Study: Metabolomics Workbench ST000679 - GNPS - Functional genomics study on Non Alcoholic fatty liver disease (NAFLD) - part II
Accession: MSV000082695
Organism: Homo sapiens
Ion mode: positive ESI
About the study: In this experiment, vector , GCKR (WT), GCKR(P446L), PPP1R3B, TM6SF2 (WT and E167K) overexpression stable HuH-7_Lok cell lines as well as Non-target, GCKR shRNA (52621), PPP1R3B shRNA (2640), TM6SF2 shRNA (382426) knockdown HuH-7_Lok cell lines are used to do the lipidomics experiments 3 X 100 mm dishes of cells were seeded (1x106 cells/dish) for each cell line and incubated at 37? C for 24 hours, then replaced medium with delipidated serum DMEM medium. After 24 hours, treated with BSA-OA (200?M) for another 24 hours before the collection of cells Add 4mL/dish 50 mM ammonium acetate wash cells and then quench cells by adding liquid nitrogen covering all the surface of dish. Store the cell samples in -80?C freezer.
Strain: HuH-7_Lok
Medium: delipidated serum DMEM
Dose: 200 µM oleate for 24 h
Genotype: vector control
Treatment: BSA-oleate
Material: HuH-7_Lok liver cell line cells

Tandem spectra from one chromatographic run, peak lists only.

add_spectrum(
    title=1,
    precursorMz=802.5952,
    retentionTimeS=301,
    mzs=[184.0723, 784.5804, 802.5925],
    intensities=[15, 39, 100]
)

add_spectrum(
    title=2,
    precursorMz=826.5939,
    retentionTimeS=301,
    mzs=[184.0732, 391.2916, 767.4954, 808.5804, 826.5878],
    intensities=[11, 2, 3, 48, 100]
)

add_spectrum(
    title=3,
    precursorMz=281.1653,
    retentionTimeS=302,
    mzs=[93.0347, 121.0285, 122.0326, 123.0325, 149.0228, 150.0254, 151.0282, 205.0809, 206.0876, 207.0893, 281.1667],
    intensities=[3, 4, 5, 3, 57, 85, 100, 5, 7, 18, 31]
)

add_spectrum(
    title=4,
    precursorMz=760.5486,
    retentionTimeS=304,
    mzs=[184.0728, 601.5189, 619.5223, 702.5077, 742.5351, 760.5486],
    intensities=[14, 87, 7, 51, 76, 100]
)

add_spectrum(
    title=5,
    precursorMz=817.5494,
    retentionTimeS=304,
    mzs=[163.1113, 184.0722, 219.1737, 346.1759, 364.1848, 470.2288, 526.2906, 576.2681, 632.3284, 688.3961, 744.4575, 799.5724, 800.5211, 817.5491],
    intensities=[6, 2, 20, 2, 5, 9, 13, 4, 15, 47, 24, 4, 11, 100]
)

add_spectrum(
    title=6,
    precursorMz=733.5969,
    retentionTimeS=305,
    mzs=[184.0729, 455.3113, 675.5450, 733.5891],
    intensities=[25, 7, 100, 26]
)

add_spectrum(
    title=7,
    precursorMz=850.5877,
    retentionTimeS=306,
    mzs=[184.0721, 285.2343, 313.2678, 351.2907, 385.2744, 551.5130, 573.4893, 577.5146, 577.5338, 667.5306, 697.5366, 791.5156, 792.5411, 792.6087, 832.5901, 832.6354, 833.5165, 833.5490, 847.8378, 850.5806],
    intensities=[5, 1, 1, 2, 3, 2, 23, 2, 2, 6, 2, 5, 1, 1, 18, 1, 3, 1, 1, 100]
)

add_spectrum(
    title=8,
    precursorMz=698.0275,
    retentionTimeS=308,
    mzs=[474.4675, 514.4597, 515.4647, 638.4523, 639.4606, 698.0184],
    intensities=[3, 87, 26, 100, 44, 6]
)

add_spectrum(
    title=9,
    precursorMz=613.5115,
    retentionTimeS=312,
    mzs=[59.0621, 184.0741, 247.2392, 301.1266, 301.1388, 313.2737, 314.2762, 335.1277, 455.3003, 483.4153, 560.4523, 560.4741, 578.4644, 613.5171],
    intensities=[11, 4, 1, 1, 2, 1, 2, 21, 3, 2, 1, 2, 6, 100]
)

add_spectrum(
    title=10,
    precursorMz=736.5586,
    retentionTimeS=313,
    mzs=[184.0727, 678.5076, 736.5533],
    intensities=[18, 100, 33]
)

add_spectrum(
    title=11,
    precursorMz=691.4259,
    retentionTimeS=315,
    mzs=[184.0725, 185.0716, 301.1410, 413.2675, 691.4241],
    intensities=[44, 6, 27, 100, 32]
)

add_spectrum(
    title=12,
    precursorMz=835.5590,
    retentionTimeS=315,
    mzs=[184.0711, 185.0789, 219.1751, 308.1267, 364.1879, 493.4789, 526.2958, 575.4865, 575.5098, 582.3516, 688.3939, 688.4164, 704.5144, 750.4991, 775.4928, 776.5599, 777.5879, 817.6018, 818.5210, 818.5411, 835.5555],
    intensities=[5, 2, 5, 4, 13, 2, 4, 2, 3, 4, 2, 2, 2, 7, 6, 3, 47, 1, 2, 2, 100]
)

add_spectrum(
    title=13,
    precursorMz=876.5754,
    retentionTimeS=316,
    mzs=[577.5186, 599.5031, 603.5370, 859.5322, 876.5704],
    intensities=[9, 100, 4, 18, 48]
)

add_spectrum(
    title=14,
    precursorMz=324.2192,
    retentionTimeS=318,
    mzs=[84.0829, 86.1026, 139.0231, 149.0240, 181.0636, 205.0880, 223.1061, 223.1577, 279.0932, 279.1625, 282.1894, 289.1711, 289.2271, 324.2185],
    intensities=[3, 3, 2, 49, 7, 21, 18, 4, 4, 44, 2, 5, 2, 100]
)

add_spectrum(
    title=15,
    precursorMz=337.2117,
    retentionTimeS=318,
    mzs=[59.0629, 279.0877, 279.1097, 337.2160],
    intensities=[100, 4, 3, 60]
)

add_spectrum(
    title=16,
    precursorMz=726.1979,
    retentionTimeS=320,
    mzs=[146.9805, 184.0719, 521.4550, 543.4398, 585.4917, 667.4302, 705.5277],
    intensities=[12, 9, 24, 66, 6, 100, 5]
)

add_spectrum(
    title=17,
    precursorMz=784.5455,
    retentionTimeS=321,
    mzs=[184.0741, 313.2766, 339.2900, 341.3017, 599.5023, 625.5154, 643.5305, 699.5478, 766.5372, 784.5404],
    intensities=[2, 3, 5, 2, 50, 28, 15, 2, 62, 100]
)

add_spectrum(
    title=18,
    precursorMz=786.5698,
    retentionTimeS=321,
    mzs=[184.0728, 627.5316, 645.5424, 728.5253, 768.5568, 786.5728],
    intensities=[14, 9, 17, 100, 7, 63]
)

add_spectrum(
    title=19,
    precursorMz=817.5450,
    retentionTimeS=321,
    mzs=[163.1096, 184.0720, 217.1596, 219.1754, 297.0226, 336.1978, 339.2892, 340.2967, 346.1778, 363.2887, 364.2985, 470.2259, 482.2304, 482.2481, 526.2912, 564.3459, 576.2731, 628.5336, 632.3330, 632.5379, 688.3934, 730.5464, 744.4601, 744.4807, 750.4902, 758.4510, 782.5321, 783.5421, 799.5771, 799.6235, 800.5250, 800.5582, 817.5548],
    intensities=[1, 3, 1, 11, 1, 1, 5, 4, 1, 5, 4, 2, 2, 1, 1, 3, 18, 1, 6, 1, 5, 2, 2, 1, 1, 1, 2, 1, 2, 1, 1, 2, 100]
)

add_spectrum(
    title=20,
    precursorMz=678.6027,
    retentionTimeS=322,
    mzs=[124.9995, 184.0731, 185.0762, 676.3940],
    intensities=[5, 100, 33, 5]
)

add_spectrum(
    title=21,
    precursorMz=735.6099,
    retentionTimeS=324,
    mzs=[184.0724, 339.2883, 340.2915, 549.4833, 550.4892, 677.5592],
    intensities=[22, 3, 5, 4, 41, 100]
)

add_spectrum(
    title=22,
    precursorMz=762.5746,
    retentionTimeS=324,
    mzs=[184.0735, 621.5476, 704.5226, 762.5748],
    intensities=[15, 3, 100, 29]
)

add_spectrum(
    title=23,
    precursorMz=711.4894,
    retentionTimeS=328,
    mzs=[528.4757, 652.4686],
    intensities=[57, 100]
)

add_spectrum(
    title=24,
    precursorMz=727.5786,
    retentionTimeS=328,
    mzs=[146.9809, 184.0730, 522.4590, 543.4363, 544.4405, 667.4297, 668.4363],
    intensities=[11, 88, 19, 9, 64, 8, 100]
)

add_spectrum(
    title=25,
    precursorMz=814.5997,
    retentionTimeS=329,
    mzs=[184.0727, 309.2458, 311.2599, 313.2742, 337.2736, 339.2908, 361.2726, 387.2917, 389.3056, 625.5305, 629.5388, 673.4945, 731.5390, 755.5380, 756.5461, 779.5087, 779.5403, 796.5810, 797.5276, 797.5651, 814.5928],
    intensities=[11, 1, 3, 3, 2, 11, 9, 2, 3, 1, 6, 1, 4, 4, 40, 2, 1, 10, 7, 2, 100]
)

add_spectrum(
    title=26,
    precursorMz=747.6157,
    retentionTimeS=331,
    mzs=[184.0723, 301.1434, 469.3215, 469.3772, 575.5058, 606.5295, 689.5576, 729.5051, 729.5338, 729.5829, 730.5140, 730.5474, 742.5292],
    intensities=[38, 3, 9, 4, 31, 3, 100, 4, 3, 5, 5, 11, 6]
)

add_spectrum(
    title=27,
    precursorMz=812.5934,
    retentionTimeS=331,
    mzs=[184.0723, 625.5219, 626.5261, 627.5247, 754.5380],
    intensities=[13, 6, 9, 50, 100]
)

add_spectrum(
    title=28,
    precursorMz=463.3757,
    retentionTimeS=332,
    mzs=[121.0641, 139.0747, 165.0887, 177.0885, 181.0882, 193.0875, 285.2512, 301.1583, 307.2943, 338.3386, 342.0038, 342.0241, 380.1853, 399.3797, 403.3562, 427.3574, 427.3730, 428.3857, 430.0877, 445.3693, 446.1250, 463.3745],
    intensities=[3, 7, 22, 20, 5, 6, 6, 5, 11, 21, 5, 10, 5, 16, 11, 3, 10, 5, 16, 86, 20, 100]
)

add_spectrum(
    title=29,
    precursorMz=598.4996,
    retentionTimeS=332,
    mzs=[285.2413, 309.2356, 311.2574, 313.2698, 327.2419, 327.2553, 337.2773, 339.2907, 516.3244, 545.4637, 563.4706, 581.4747, 581.5120, 598.4984],
    intensities=[6, 3, 33, 19, 5, 9, 5, 33, 11, 5, 100, 21, 6, 60]
)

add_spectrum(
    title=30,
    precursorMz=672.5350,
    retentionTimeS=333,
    mzs=[236.2378, 264.2661, 474.4664, 476.4858, 492.4799, 510.4844, 637.4958, 654.5287, 654.5792, 655.4370, 672.5331],
    intensities=[35, 10, 18, 4, 45, 8, 3, 100, 4, 3, 63]
)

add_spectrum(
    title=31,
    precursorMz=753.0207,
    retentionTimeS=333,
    mzs=[146.9813, 184.0723, 439.2237, 547.4691, 548.4736, 569.4512, 570.4593, 693.4413, 694.4535, 753.0225],
    intensities=[16, 7, 4, 23, 9, 91, 35, 100, 45, 11]
)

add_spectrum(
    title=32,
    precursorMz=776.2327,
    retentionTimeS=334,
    mzs=[184.0730, 266.9989, 281.0539, 341.0170, 355.0704, 371.1027, 415.0364, 429.0865, 445.1130, 503.1047, 519.1346, 571.4760, 593.4573, 717.4457, 717.5649, 718.5390, 730.5403, 731.5356, 732.5251, 741.1870, 741.2104, 758.5622, 776.2340],
    intensities=[36, 5, 11, 12, 26, 21, 4, 11, 13, 14, 8, 5, 35, 32, 4, 100, 48, 7, 4, 6, 9, 4, 91]
)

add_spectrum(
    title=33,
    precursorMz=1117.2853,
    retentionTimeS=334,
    mzs=[569.4608, 693.4478, 752.5154, 753.5256, 1117.2859],
    intensities=[5, 9, 100, 10, 56]
)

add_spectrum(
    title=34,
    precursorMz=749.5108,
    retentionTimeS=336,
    mzs=[184.0742, 185.0758, 313.2737, 339.2897, 476.3159, 502.3405, 547.4818, 563.5052, 564.5078, 566.5071, 577.5104, 608.4763, 622.3957, 690.4606, 690.4951, 691.5750, 709.4167, 730.5370, 730.5644, 731.5131, 731.5452],
    intensities=[52, 7, 87, 94, 100, 5, 13, 13, 89, 7, 11, 7, 21, 5, 6, 7, 6, 13, 4, 10, 6]
)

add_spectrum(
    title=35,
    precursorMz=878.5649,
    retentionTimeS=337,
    mzs=[536.5098, 601.5176, 860.6146, 861.5469, 878.5696],
    intensities=[5, 100, 11, 16, 70]
)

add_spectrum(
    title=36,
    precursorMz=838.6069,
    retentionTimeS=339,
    mzs=[184.0727, 780.5538, 838.6027],
    intensities=[11, 100, 36]
)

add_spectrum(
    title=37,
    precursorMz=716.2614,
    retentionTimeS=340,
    mzs=[184.0730, 185.0746, 285.2413, 547.4711, 698.5772, 713.5578],
    intensities=[100, 11, 3, 3, 3, 3]
)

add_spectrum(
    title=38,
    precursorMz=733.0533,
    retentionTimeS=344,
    mzs=[124.9997, 184.0731, 185.0766, 186.0775, 718.5348, 730.5442],
    intensities=[4, 100, 30, 16, 10, 10]
)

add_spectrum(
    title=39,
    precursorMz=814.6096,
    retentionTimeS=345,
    mzs=[184.0728, 756.5554, 814.6049],
    intensities=[12, 100, 28]
)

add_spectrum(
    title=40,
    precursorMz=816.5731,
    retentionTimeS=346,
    mzs=[184.0723, 339.2899, 363.2891, 757.5591, 758.5560, 781.5369, 799.5519],
    intensities=[12, 38, 26, 12, 100, 6, 14]
)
